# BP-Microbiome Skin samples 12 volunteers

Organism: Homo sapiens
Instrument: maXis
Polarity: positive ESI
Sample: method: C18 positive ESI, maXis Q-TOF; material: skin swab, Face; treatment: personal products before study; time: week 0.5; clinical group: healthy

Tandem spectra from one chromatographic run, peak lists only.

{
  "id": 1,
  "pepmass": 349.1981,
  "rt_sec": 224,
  "msms": {"349.1971": 100, "347.1766": 23, "338.0768": 9, "334.1480": 16, "333.2924": 71, "333.2002": 30, "333.1712": 20, "331.2110": 16, "316.1689": 31, "314.1812": 38, "313.2031": 31, "313.1677": 48, "312.9709": 31, "296.6736": 13, "295.1894": 32, "293.1062": 37, "267.1611": 49, "267.1215": 31, "189.1081": 40, "179.1098": 32, "167.0625": 13, "165.0924": 43, "161.0762": 48, "151.9816": 19, "137.1013": 42, "113.1313": 37, "107.0474": 50, "93.0685": 45}
}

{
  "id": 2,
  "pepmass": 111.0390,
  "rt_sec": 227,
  "msms": {"96.0103": 100, "88.0182": 38, "87.0010": 90, "79.0175": 84}
}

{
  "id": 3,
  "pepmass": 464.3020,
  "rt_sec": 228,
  "msms": {"449.2592": 73, "446.3565": 86, "415.1978": 92, "386.6894": 97, "374.2043": 85, "363.9464": 68, "357.2121": 72, "349.1202": 82, "346.8803": 77, "330.9433": 77, "307.1427": 77, "291.0100": 73, "285.2029": 83, "277.1958": 80, "249.1486": 87, "221.1371": 76, "217.1202": 72, "215.0309": 72, "213.0909": 66, "203.1089": 82, "199.1254": 100, "187.0090": 73, "178.1374": 80, "177.1173": 99, "146.0989": 63, "140.0688": 66, "133.0833": 83, "89.0592": 68}
}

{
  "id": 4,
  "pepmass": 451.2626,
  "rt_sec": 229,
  "msms": {"451.2687": 100, "449.2453": 29, "449.2092": 43, "436.2919": 30, "436.2338": 27, "417.2266": 33, "413.2516": 33, "407.1639": 39, "405.3568": 38, "384.0357": 36, "377.2252": 33, "373.0131": 57, "331.6670": 33, "303.1561": 29, "299.1956": 35, "295.1483": 50, "281.1151": 33, "272.9558": 34, "267.1636": 36, "231.1271": 35, "230.1519": 28, "195.1063": 48, "193.0915": 43, "175.0754": 43, "140.0687": 92, "127.0753": 39, "99.0395": 34, "94.0742": 46}
}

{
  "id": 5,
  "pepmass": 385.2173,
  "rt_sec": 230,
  "msms": {"385.2159": 100, "383.1908": 43, "383.1635": 63, "383.0585": 51, "374.1812": 41, "358.1294": 42, "357.1331": 84, "338.2413": 46, "333.2183": 42, "332.1668": 43, "317.1806": 43, "306.7456": 54, "305.0732": 44, "265.0957": 43, "253.1812": 58, "249.0795": 42, "239.0364": 44, "223.1340": 60, "193.1453": 56, "173.0925": 43, "169.0856": 55, "165.0847": 60, "165.0540": 52, "163.0704": 50, "159.9076": 45, "159.1179": 52, "145.1082": 65, "127.0742": 47}
}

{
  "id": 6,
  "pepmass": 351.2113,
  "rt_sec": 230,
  "msms": {"351.2139": 100, "349.1954": 39, "349.1530": 17, "345.0868": 5, "325.1463": 24, "313.2065": 18, "308.9290": 21, "307.1391": 5, "295.0355": 18, "280.1193": 12, "275.1211": 14, "274.0735": 7, "273.1429": 20, "269.1819": 13, "262.9303": 13, "262.1058": 12, "257.1473": 21, "242.1073": 14, "235.1702": 20, "218.1407": 19, "215.0658": 12, "213.1140": 15, "184.1356": 16, "156.8379": 2, "151.0956": 16, "137.0896": 16, "115.0764": 21}
}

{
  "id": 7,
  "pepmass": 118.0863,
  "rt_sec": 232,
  "msms": {"118.0841": 100, "80.9912": 12}
}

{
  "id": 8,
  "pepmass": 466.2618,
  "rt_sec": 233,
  "msms": {"447.3439": 70, "432.7613": 55, "432.2279": 48, "431.2302": 100, "430.2464": 49, "411.2012": 61, "365.1875": 45, "357.1030": 49, "349.1610": 45, "264.8842": 79, "259.1820": 60, "251.0915": 65, "246.1421": 50, "245.1887": 67, "243.1261": 60, "228.1387": 45, "227.1189": 48, "217.1407": 47, "216.1575": 54, "206.1888": 52, "194.0885": 55, "189.1299": 64, "172.1079": 56, "167.0685": 57, "151.0785": 49, "150.9857": 68, "123.0426": 58, "109.0996": 49}
}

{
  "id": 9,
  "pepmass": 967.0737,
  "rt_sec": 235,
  "msms": {"948.8173": 20, "921.9984": 100, "920.7139": 19, "919.2123": 18, "913.1890": 25, "868.2676": 20, "838.8169": 20, "835.2338": 18, "825.2213": 19, "702.9964": 19, "597.1657": 21, "596.0586": 28, "590.7753": 18, "586.9498": 19, "567.3268": 17, "563.9605": 25, "545.9647": 22, "501.2047": 21, "447.0368": 20, "429.1583": 22, "417.2740": 17, "331.1167": 18, "296.0915": 25, "271.9220": 18, "225.0981": 18, "208.0713": 20, "188.0788": 19, "162.9942": 32}
}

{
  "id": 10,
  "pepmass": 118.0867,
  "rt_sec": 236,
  "msms": {"118.4813": 8, "118.0860": 100, "117.9634": 13}
}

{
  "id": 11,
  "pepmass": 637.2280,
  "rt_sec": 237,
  "msms": {"637.2268": 100, "620.3055": 36, "617.4322": 30, "555.1155": 27, "552.2620": 39, "551.6689": 37, "486.1433": 27, "456.9477": 31, "454.8932": 33, "441.2094": 35, "441.1301": 31, "440.1677": 33, "432.7777": 36, "391.2450": 31, "385.1427": 31, "343.9761": 38, "339.1704": 28, "329.1013": 27, "327.0669": 31, "321.1688": 39, "279.1154": 30, "271.1228": 28, "258.1397": 26, "204.1499": 35, "193.2419": 27, "191.0704": 70, "142.9775": 30, "124.0745": 25}
}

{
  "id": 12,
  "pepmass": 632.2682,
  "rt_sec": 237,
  "msms": {"630.3522": 33, "629.2546": 39, "581.3141": 35, "515.2498": 29, "486.2047": 33, "417.2010": 47, "417.1489": 100, "416.8276": 38, "385.1322": 29, "374.1656": 32, "340.0204": 33, "337.1671": 33, "312.0992": 30, "303.1179": 29, "293.1639": 28, "263.0982": 30, "241.1555": 45, "241.1062": 36, "234.1348": 39, "209.0746": 35, "195.0757": 30, "191.0705": 28, "188.1524": 37, "182.0563": 38, "173.0846": 38, "167.0703": 65, "163.0704": 42, "150.0637": 31}
}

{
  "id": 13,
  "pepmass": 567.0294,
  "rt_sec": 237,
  "msms": {"565.3378": 50, "565.2787": 62, "562.9932": 54, "561.3530": 62, "548.2610": 55, "523.1404": 48, "467.2476": 47, "413.2474": 45, "395.1396": 57, "387.2367": 50, "385.1310": 42, "369.1337": 51, "367.2188": 41, "349.1386": 50, "337.1817": 52, "326.1292": 47, "315.2044": 64, "300.1418": 63, "224.0763": 41, "221.1222": 53, "208.9095": 49, "169.0803": 49, "133.0841": 100, "127.1133": 40, "119.0836": 65, "111.0706": 54, "89.0620": 50, "83.8918": 53}
}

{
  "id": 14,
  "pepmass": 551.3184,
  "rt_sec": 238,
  "msms": {"549.3647": 96, "549.2997": 63, "548.3261": 92, "539.0002": 72, "538.5157": 100, "536.9990": 71, "535.3281": 83, "532.3150": 61, "527.4850": 96, "516.2249": 67, "515.1730": 72, "462.1211": 71, "459.3220": 64, "428.2528": 60, "395.0408": 58, "369.0917": 69, "332.9315": 79, "317.0707": 78, "301.1794": 60, "299.1439": 72, "293.1741": 63, "247.0943": 68, "246.9162": 78, "235.1336": 64, "199.1281": 78, "191.0732": 76, "123.0426": 75, "112.0743": 97}
}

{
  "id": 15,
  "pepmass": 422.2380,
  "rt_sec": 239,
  "msms": {"412.2378": 44, "388.2042": 45, "387.1972": 97, "385.2253": 67, "369.2598": 45, "337.1708": 56, "331.2217": 65, "239.0486": 43, "231.1203": 79, "229.7780": 51, "227.1270": 100, "217.1451": 84, "213.1107": 48, "209.0809": 50, "203.1230": 50, "191.1144": 45, "187.0932": 50, "177.1066": 50, "175.0991": 51, "171.1000": 52, "165.1255": 44, "147.0737": 50, "143.0706": 42, "129.0188": 47, "126.0956": 45, "123.0794": 47, "101.0257": 63, "95.0814": 47}
}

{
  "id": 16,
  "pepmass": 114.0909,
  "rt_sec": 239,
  "msms": {"114.0922": 100, "104.6544": 12}
}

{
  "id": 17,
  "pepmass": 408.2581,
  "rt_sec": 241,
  "msms": {"405.2563": 48, "393.2448": 28, "388.2267": 24, "374.2269": 28, "373.2263": 100, "366.9520": 32, "355.2143": 41, "353.1952": 34, "351.1694": 34, "349.2090": 33, "346.2064": 28, "311.1970": 40, "310.1879": 29, "291.1555": 39, "245.1384": 32, "228.1295": 25, "227.1367": 36, "217.1346": 30, "203.1284": 44, "201.1247": 46, "184.1436": 38, "181.1266": 30, "176.0973": 54, "157.0868": 26, "125.0991": 54, "125.0285": 51, "123.1131": 34, "123.0447": 37}
}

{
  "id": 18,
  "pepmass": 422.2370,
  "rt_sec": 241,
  "msms": {"404.2365": 42, "403.1819": 62, "402.3082": 47, "387.2053": 48, "385.2198": 55, "383.0619": 43, "364.9099": 45, "351.2500": 72, "342.7896": 48, "244.1623": 64, "243.1259": 100, "231.1208": 50, "229.1485": 48, "227.1283": 84, "224.9161": 53, "217.1112": 46, "199.0971": 67, "193.1340": 62, "189.0833": 48, "177.1356": 63, "173.1106": 53, "171.0999": 48, "159.1179": 50, "151.0735": 93, "151.0222": 61, "149.0231": 68, "123.0403": 44, "93.0664": 54}
}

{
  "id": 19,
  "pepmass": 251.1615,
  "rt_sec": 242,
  "msms": {"251.1653": 100, "233.1471": 47, "231.0906": 51, "229.9406": 52, "217.0907": 30, "209.0358": 51, "181.0902": 62, "177.0562": 38, "157.0844": 27, "117.0875": 27, "101.0556": 62}
}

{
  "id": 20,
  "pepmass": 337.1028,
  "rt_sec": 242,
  "msms": {"337.0987": 100, "335.2070": 31, "335.1367": 18, "332.9712": 32, "321.2612": 38, "317.1554": 21, "303.1765": 24, "284.1661": 21, "263.9724": 44, "260.1620": 35, "257.2523": 30, "223.1130": 39, "222.9289": 30, "212.1022": 45, "205.1252": 43, "200.9386": 30, "167.0879": 32, "151.0955": 43, "137.0593": 37, "109.1078": 40, "107.0864": 38}
}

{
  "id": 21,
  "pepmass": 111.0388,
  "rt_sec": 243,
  "msms": {"99.0135": 100, "96.0083": 82}
}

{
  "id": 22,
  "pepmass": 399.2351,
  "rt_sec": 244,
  "msms": {"399.2407": 100, "397.2167": 18, "383.2098": 39, "383.1398": 58, "367.2148": 60, "365.0960": 33, "363.1712": 54, "355.1294": 36, "345.2121": 34, "323.1811": 22, "320.9050": 44, "317.1661": 25, "299.1815": 43, "281.1348": 44, "280.1424": 43, "271.1521": 35, "223.0744": 34, "212.2557": 17, "207.0974": 59, "191.1116": 41, "190.1673": 60, "185.0971": 53, "183.1016": 33, "177.7977": 31, "176.1607": 62, "173.1263": 42, "140.0615": 48, "99.0433": 31}
}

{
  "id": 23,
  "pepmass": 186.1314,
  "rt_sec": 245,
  "msms": {"182.1366": 51, "181.1293": 30, "167.1008": 32, "163.1165": 100, "145.1080": 36, "139.0916": 35, "133.0671": 38, "127.0931": 33, "117.0767": 37, "113.0233": 42, "93.0722": 40}
}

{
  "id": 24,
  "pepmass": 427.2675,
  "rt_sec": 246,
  "msms": {"427.2701": 100, "425.2506": 20, "425.2179": 22, "395.2264": 18, "393.2292": 14, "378.0130": 15, "371.2640": 21, "367.1844": 14, "347.1837": 17, "329.9167": 17, "312.2255": 17, "249.1703": 23, "245.1294": 13, "241.1338": 13, "231.1481": 13, "227.0708": 14, "221.1310": 17, "214.0465": 19, "209.1278": 12, "207.1088": 12, "194.1272": 17, "191.1446": 14, "179.1016": 15, "139.0728": 12, "137.0640": 22, "135.0813": 26, "133.1199": 12, "103.9275": 20}
}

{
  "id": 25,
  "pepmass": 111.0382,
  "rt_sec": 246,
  "msms": {"99.5286": 100, "98.5059": 51, "87.0009": 10}
}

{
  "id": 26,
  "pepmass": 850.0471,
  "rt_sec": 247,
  "msms": {"850.0503": 45, "809.0117": 79, "807.9983": 100, "712.2400": 45, "666.0559": 52, "630.1723": 52, "618.1929": 46, "567.1610": 56, "518.8614": 44, "507.2219": 52, "481.2115": 69, "463.2413": 48, "427.2906": 54, "401.1529": 56, "372.2299": 50, "353.2274": 71, "335.2570": 68, "320.9229": 59, "313.1993": 64, "291.9363": 54, "279.2349": 45, "250.1095": 47, "234.1834": 70, "233.1654": 56, "215.0628": 47, "207.0946": 49, "193.9971": 55, "188.0705": 43}
}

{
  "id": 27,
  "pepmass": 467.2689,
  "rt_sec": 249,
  "msms": {"467.2661": 100, "465.2847": 39, "451.2711": 39, "450.2919": 37, "449.2716": 32, "447.8780": 40, "387.1820": 31, "362.3741": 30, "345.2271": 34, "342.0432": 36, "338.7020": 59, "331.1855": 30, "322.1386": 35, "309.1631": 32, "301.2380": 44, "286.1268": 46, "233.1108": 39, "222.1166": 40, "199.1281": 33, "195.1229": 45, "177.1191": 44, "168.1072": 38, "159.0816": 34, "151.1078": 38, "149.0572": 43, "139.0518": 42, "125.0575": 38, "121.0353": 31}
}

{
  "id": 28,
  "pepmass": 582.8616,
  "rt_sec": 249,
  "msms": {"578.8675": 53, "554.3383": 44, "485.9461": 47, "473.9913": 57, "411.2092": 42, "385.2481": 49, "371.2412": 41, "362.2303": 48, "327.2000": 62, "315.1939": 52, "314.8693": 45, "299.1439": 41, "254.1120": 43, "252.0752": 49, "240.1287": 42, "232.1382": 55, "219.1313": 43, "164.1002": 53, "155.0951": 42, "155.0703": 42, "144.0798": 44, "138.0993": 55, "133.0844": 84, "131.0705": 42, "122.0677": 59, "103.0378": 53, "100.0530": 100, "89.0582": 41}
}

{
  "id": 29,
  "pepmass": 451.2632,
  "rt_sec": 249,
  "msms": {"449.4318": 72, "449.2548": 75, "435.1921": 63, "433.2576": 83, "429.0760": 62, "414.2341": 59, "406.2337": 59, "376.2180": 68, "364.2459": 90, "340.2147": 77, "335.1821": 69, "330.3576": 68, "307.2227": 69, "302.0632": 76, "289.1612": 65, "265.1570": 80, "251.1261": 59, "236.1009": 94, "227.1279": 77, "225.0922": 86, "217.1055": 100, "187.1013": 59, "185.1147": 79, "177.1146": 59, "141.0869": 75, "107.0844": 68, "99.0830": 85, "81.0932": 85}
}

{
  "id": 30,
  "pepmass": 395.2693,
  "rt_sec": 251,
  "msms": {"393.1860": 3, "377.3255": 6, "375.3933": 5, "375.2200": 15, "359.2587": 7, "352.1763": 3, "352.1390": 7, "341.2568": 8, "334.9914": 10, "326.8836": 12, "297.0605": 12, "296.2250": 4, "279.1916": 8, "278.1966": 8, "233.1321": 6, "231.1210": 8, "193.0845": 12, "184.2139": 3, "161.0887": 10, "140.0757": 8, "119.9290": 6, "119.8659": 8, "119.0880": 9, "118.0868": 100, "107.0885": 13}
}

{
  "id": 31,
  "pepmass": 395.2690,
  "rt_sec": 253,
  "msms": {"393.2119": 16, "392.8432": 12, "379.2511": 14, "379.2201": 11, "377.2252": 9, "375.2124": 6, "361.2246": 10, "358.7880": 16, "351.1586": 14, "347.1839": 8, "342.1021": 6, "331.1566": 11, "306.9093": 15, "292.0146": 4, "280.1992": 15, "278.1996": 34, "247.0568": 8, "233.8399": 9, "226.9991": 10, "225.1519": 13, "213.0850": 12, "182.1502": 19, "151.1054": 21, "121.0988": 11, "119.9291": 10, "119.0923": 13, "118.0855": 100}
}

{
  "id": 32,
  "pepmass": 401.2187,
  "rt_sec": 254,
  "msms": {"399.2983": 52, "399.2522": 51, "399.1841": 44, "395.2267": 61, "385.1935": 64, "383.2159": 72, "369.2675": 55, "367.2151": 100, "365.2293": 53, "364.1856": 48, "288.0805": 44, "265.1463": 43, "251.1356": 81, "249.9807": 45, "227.1189": 52, "227.0560": 54, "217.0880": 58, "209.1222": 47, "189.1148": 57, "184.1006": 61, "183.0985": 51, "165.0898": 54, "163.1085": 57, "140.0664": 52, "137.0547": 43, "128.0632": 55, "125.0597": 57, "123.0779": 55}
}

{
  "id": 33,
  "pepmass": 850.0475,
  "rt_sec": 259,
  "msms": {"850.0461": 47, "808.9819": 52, "808.0111": 100, "738.3820": 26, "694.0437": 29, "677.2617": 31, "655.9721": 29, "593.2616": 28, "543.9684": 29, "476.1317": 23, "449.2674": 31, "411.0358": 25, "397.2169": 25, "355.2346": 24, "329.0256": 24, "316.1758": 23, "311.0570": 27, "272.1352": 23, "267.9928": 28, "247.9293": 25, "245.9363": 24, "226.9961": 31, "207.0707": 33, "200.9557": 28, "196.0738": 38, "173.1317": 24, "146.0532": 30, "109.0892": 30}
}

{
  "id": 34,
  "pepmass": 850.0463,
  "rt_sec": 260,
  "msms": {"819.6284": 65, "808.0050": 100, "788.4296": 51, "708.2929": 48, "676.0049": 42, "673.2373": 40, "655.9565": 49, "565.2877": 46, "484.0721": 43, "473.1518": 56, "470.9749": 42, "441.2427": 48, "412.1609": 66, "383.2138": 47, "381.1114": 40, "369.1374": 50, "344.1530": 51, "342.2269": 43, "291.9567": 42, "283.1551": 43, "245.9360": 42, "227.9224": 43, "205.0826": 44, "192.0747": 45, "175.9919": 40, "140.0522": 61, "119.0510": 53, "91.0541": 69}
}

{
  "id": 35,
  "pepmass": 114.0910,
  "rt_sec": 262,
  "msms": {"114.0915": 100, "87.3034": 23}
}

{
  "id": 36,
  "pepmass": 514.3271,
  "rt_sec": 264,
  "msms": {"511.3090": 81, "479.2992": 71, "462.3135": 76, "461.1346": 62, "401.1252": 67, "393.2372": 68, "385.2130": 92, "367.2075": 64, "355.2292": 78, "347.1542": 74, "346.0846": 67, "311.2043": 78, "309.2016": 72, "298.9583": 83, "298.1270": 89, "277.1792": 100, "233.0703": 97, "218.1319": 74, "193.0872": 97, "181.0946": 64, "167.0727": 65, "146.0893": 86, "145.1034": 69, "143.1250": 65, "127.1111": 89, "109.0643": 97, "103.0781": 79, "89.0601": 99}
}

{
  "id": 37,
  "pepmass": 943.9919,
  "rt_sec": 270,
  "msms": {"943.9839": 100, "940.3613": 28, "868.2734": 27, "855.9051": 38, "823.3549": 34, "813.2610": 26, "771.2427": 40, "754.4252": 27, "753.6883": 44, "741.1556": 28, "699.3274": 28, "687.1060": 31, "666.1740": 28, "649.2379": 26, "611.3073": 31, "563.1204": 30, "434.9805": 26, "417.2050": 32, "413.2635": 27, "361.0884": 27, "342.0982": 26, "329.1698": 26, "207.0688": 31, "181.0517": 26, "177.1172": 32, "135.0697": 40, "124.0856": 26, "96.0531": 36}
}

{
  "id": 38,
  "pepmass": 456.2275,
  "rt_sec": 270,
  "msms": {"441.2887": 65, "435.3496": 67, "434.9059": 71, "419.2784": 54, "418.2411": 71, "417.1563": 65, "405.2645": 50, "403.2580": 52, "397.0505": 57, "387.1975": 50, "387.0097": 57, "366.1985": 49, "333.9442": 87, "326.1471": 51, "321.1011": 51, "309.1630": 61, "267.0920": 54, "242.1660": 59, "241.1493": 48, "211.0700": 49, "184.1059": 46, "171.1026": 54, "159.0765": 54, "149.0936": 56, "143.8679": 100, "109.0995": 85, "101.0597": 84, "95.0542": 59}
}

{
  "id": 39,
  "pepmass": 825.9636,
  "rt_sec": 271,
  "msms": {"825.9675": 100, "821.5078": 38, "709.9235": 40, "666.1072": 25, "663.1962": 22, "633.1851": 23, "616.1879": 22, "567.2794": 28, "516.1796": 23, "515.3083": 24, "427.1550": 23, "421.1530": 24, "367.1045": 28, "355.9355": 29, "347.1726": 22, "341.1392": 23, "271.1685": 24, "261.1346": 26, "243.1539": 23, "225.1070": 24, "183.1200": 25, "177.1108": 33, "159.0614": 27, "157.0819": 22, "147.0953": 28, "134.0919": 37, "119.0858": 23, "102.0714": 37}
}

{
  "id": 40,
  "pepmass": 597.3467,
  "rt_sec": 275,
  "msms": {"594.3447": 25, "552.7524": 25, "540.9263": 28, "525.2476": 27, "495.2719": 34, "435.2831": 27, "415.1691": 27, "351.1807": 29, "305.1736": 27, "303.1039": 26, "287.1498": 30, "277.1658": 29, "273.2477": 27, "271.0998": 33, "256.2204": 30, "255.2369": 100, "238.2377": 43, "219.2097": 41, "207.0945": 27, "199.0944": 37, "187.1502": 25, "180.1807": 32, "173.0819": 29, "163.0592": 27, "159.0815": 28, "156.0819": 33, "135.1159": 28, "125.0952": 38}
}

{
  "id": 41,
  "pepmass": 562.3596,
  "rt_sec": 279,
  "msms": {"560.3618": 69, "548.2657": 85, "547.3352": 75, "546.8005": 88, "543.4077": 68, "533.2237": 63, "525.3846": 80, "517.1514": 63, "507.3261": 69, "506.2645": 86, "435.2046": 74, "388.1997": 63, "376.1873": 72, "371.1609": 65, "353.1619": 63, "347.1505": 75, "287.6859": 88, "243.1230": 100, "220.9272": 62, "199.1197": 78, "189.0725": 68, "181.0893": 85, "159.1167": 75, "147.1122": 88, "145.1058": 60, "140.0711": 80, "133.0879": 89, "89.0578": 86}
}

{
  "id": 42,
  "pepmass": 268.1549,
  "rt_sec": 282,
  "msms": {"252.1952": 36, "251.1954": 53, "237.1835": 54, "234.2261": 92, "233.1868": 59, "232.9288": 77, "232.1679": 80, "231.1573": 42, "223.9811": 45, "218.0820": 42, "209.1308": 39, "196.1434": 76, "188.1552": 84, "177.0634": 93, "107.0885": 64, "105.0717": 100, "93.0684": 78, "80.9465": 66}
}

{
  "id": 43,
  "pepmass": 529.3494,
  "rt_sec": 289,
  "msms": {"529.3491": 100, "495.3390": 25, "485.1927": 11, "483.2635": 14, "475.7414": 12, "475.3209": 14, "473.3207": 11, "473.2861": 13, "460.5158": 14, "433.3569": 16, "391.1664": 11, "319.0313": 14, "311.1868": 11, "297.6913": 18, "292.1913": 15, "279.2350": 14, "255.8960": 21, "243.1788": 14, "243.1509": 11, "177.1067": 12, "158.0677": 12, "146.0700": 19, "143.0750": 17, "140.0687": 17, "133.1062": 11, "133.0856": 16, "121.1010": 11, "117.1155": 17}
}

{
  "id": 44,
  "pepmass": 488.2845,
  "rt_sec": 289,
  "msms": {"488.2869": 40, "473.3596": 27, "454.2533": 24, "453.3413": 27, "453.2422": 100, "445.3195": 27, "433.2783": 32, "373.2549": 23, "354.2349": 24, "353.2292": 29, "337.1051": 26, "311.0886": 25, "309.1946": 23, "289.1680": 32, "259.1180": 32, "246.1421": 29, "235.1915": 23, "229.8655": 26, "227.1282": 46, "224.0495": 29, "213.1227": 24, "209.1193": 34, "185.0999": 23, "161.0988": 35, "124.0834": 42, "123.0735": 27, "121.0682": 33, "105.0656": 26}
}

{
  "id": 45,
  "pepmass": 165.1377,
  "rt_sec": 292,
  "msms": {"165.1383": 100, "148.0855": 41, "138.1322": 33, "84.0812": 31}
}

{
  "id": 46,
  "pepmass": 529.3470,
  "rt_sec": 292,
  "msms": {"529.3453": 100, "514.2891": 63, "509.9927": 52, "473.1693": 49, "459.2581": 46, "451.4992": 66, "427.3606": 56, "338.1900": 63, "318.2116": 50, "313.1220": 61, "296.1737": 49, "289.1443": 50, "267.1766": 56, "243.0982": 69, "235.1245": 54, "234.1652": 66, "230.1277": 47, "221.1340": 45, "210.1123": 48, "195.1368": 55, "183.0985": 56, "176.1529": 63, "168.1054": 53, "159.0991": 58, "144.0850": 48, "139.1104": 53, "109.1007": 55, "99.0592": 60}
}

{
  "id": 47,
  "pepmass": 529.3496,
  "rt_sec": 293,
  "msms": {"529.3510": 100, "510.1768": 19, "495.3116": 25, "457.2877": 17, "425.1484": 18, "359.1796": 18, "352.1987": 22, "345.7038": 19, "344.2527": 17, "336.8788": 18, "298.2059": 19, "287.1904": 32, "285.8511": 18, "258.8141": 18, "243.1447": 17, "225.0564": 18, "199.1253": 46, "190.1181": 19, "188.1072": 17, "185.7848": 19, "155.1000": 17, "133.0862": 47, "131.0682": 16, "124.0862": 23, "102.0694": 20, "101.0577": 24, "89.0586": 61, "80.0519": 18}
}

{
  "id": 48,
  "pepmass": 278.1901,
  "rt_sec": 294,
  "msms": {"278.1932": 100, "272.9327": 47, "238.1305": 13, "231.1210": 25, "217.1084": 41, "207.1461": 12, "205.1367": 22, "205.1111": 50, "203.0862": 44, "191.0842": 57, "181.1187": 34, "137.1362": 48, "80.9464": 37}
}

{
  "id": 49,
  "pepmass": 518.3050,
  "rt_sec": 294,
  "msms": {"507.5355": 49, "507.4984": 49, "498.4803": 38, "379.1658": 42, "356.3820": 65, "330.7841": 42, "324.8417": 38, "275.1639": 36, "275.1178": 41, "249.1861": 51, "247.9387": 46, "227.1459": 36, "222.1314": 52, "215.1357": 41, "199.1337": 54, "190.1263": 41, "188.1006": 41, "177.1125": 36, "177.0537": 40, "175.0833": 48, "168.0350": 46, "164.1078": 52, "146.0892": 100, "133.0886": 52, "124.0834": 53, "102.0674": 38, "89.0620": 62, "83.0055": 65}
}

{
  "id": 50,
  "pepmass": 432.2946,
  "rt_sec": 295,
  "msms": {"417.2173": 57, "402.8750": 90, "394.7643": 54, "387.1976": 57, "386.2711": 54, "376.1641": 97, "374.8736": 41, "368.2177": 63, "359.1646": 53, "351.3784": 62, "349.9638": 38, "297.2181": 71, "283.1686": 97, "246.1421": 84, "243.1509": 78, "241.0969": 96, "240.2427": 78, "234.0740": 69, "217.1934": 54, "194.1301": 59, "163.1415": 72, "156.1366": 76, "139.0729": 76, "139.0448": 75, "135.1114": 57, "125.0953": 100, "114.9676": 79, "107.0535": 87}
}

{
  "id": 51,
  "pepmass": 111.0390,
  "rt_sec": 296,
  "msms": {"99.5307": 100, "99.0078": 46, "98.5112": 90, "97.0318": 40, "87.0028": 59, "81.5181": 42}
}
